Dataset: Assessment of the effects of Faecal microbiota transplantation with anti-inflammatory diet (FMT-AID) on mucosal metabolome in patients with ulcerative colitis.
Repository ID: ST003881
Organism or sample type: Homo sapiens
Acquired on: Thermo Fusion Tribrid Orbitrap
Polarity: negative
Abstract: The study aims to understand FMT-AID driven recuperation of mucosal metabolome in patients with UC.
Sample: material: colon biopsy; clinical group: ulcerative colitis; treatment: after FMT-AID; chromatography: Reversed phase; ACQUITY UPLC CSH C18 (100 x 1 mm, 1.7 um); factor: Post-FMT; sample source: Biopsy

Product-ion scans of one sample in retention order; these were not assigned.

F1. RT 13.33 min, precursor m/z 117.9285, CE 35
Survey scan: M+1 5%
<peaks>
#1 [100.9254,100]
#2 [117.9281,90]
#3 [110.7241,10]
#4 [104.7532,10]
#5 [54.4435,9]
#6 [51.1184,8]
#7 [104.3339,8]
</peaks>

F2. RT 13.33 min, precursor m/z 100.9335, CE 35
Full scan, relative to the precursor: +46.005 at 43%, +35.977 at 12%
<peaks>
#1 [62.1055,100]
#2 [71.7933,98]
#3 [63.0276,97]
#4 [89.7387,96]
#5 [53.2955,93]
#6 [79.7247,88]
#7 [68.4808,86]
</peaks>

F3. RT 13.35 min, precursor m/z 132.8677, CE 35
<peaks>
#1 [132.8672,100]
#2 [115.9201,54]
#3 [100.9329,27]
#4 [82.9109,8]
</peaks>

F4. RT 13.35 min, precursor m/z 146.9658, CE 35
<peaks>
#1 [61.9879,100]
#2 [102.9311,25]
#3 [128.2235,14]
#4 [54.3679,12]
#5 [119.6061,12]
#6 [100.4931,12]
#7 [54.5553,12]
#8 [58.5170,10]
</peaks>

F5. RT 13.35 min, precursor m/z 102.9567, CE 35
<peaks>
#1 [60.0956,100]
#2 [50.1555,95]
#3 [81.3736,85]
#4 [76.7270,84]
</peaks>

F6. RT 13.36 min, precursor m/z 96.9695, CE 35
<peaks>
#1 [79.9568,100]
#2 [78.9585,74]
#3 [93.3943,5]
#4 [68.2200,4]
#5 [51.3324,4]
#6 [68.2585,3]
#7 [53.6714,3]
#8 [87.3366,3]
#9 [57.4059,3]
</peaks>

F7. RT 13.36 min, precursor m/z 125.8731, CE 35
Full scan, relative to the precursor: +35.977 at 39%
<peaks>
#1 [67.3606,100]
#2 [89.8835,94]
#3 [55.2514,92]
#4 [116.6360,88]
#5 [55.4226,87]
#6 [95.4275,86]
#7 [85.4252,84]
#8 [78.5217,79]
#9 [60.4386,78]
#10 [87.9600,77]
</peaks>

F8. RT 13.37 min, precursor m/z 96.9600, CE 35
<peaks>
#1 [96.9595,100]
#2 [79.9568,39]
#3 [78.9585,27]
#4 [84.9080,1]
#5 [52.9876,1]
</peaks>

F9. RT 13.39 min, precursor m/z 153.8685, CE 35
<peaks>
#1 [153.8678,100]
#2 [82.0292,43]
#3 [51.0467,16]
#4 [96.9981,14]
</peaks>

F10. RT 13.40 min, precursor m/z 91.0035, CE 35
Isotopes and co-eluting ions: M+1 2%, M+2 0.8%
<peaks>
#1 [55.4635,100]
#2 [55.8314,98]
#3 [68.8933,97]
#4 [54.5868,97]
</peaks>

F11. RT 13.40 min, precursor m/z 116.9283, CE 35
<peaks>
#1 [99.9252,100]
#2 [116.9279,97]
#3 [73.0290,7]
#4 [57.2235,2]
#5 [59.6294,1]
#6 [90.5294,1]
#7 [75.6107,1]
</peaks>

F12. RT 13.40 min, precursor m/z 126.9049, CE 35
<peaks>
#1 [126.9044,100]
#2 [114.9411,3]
#3 [82.0782,3]
#4 [50.9900,2]
</peaks>
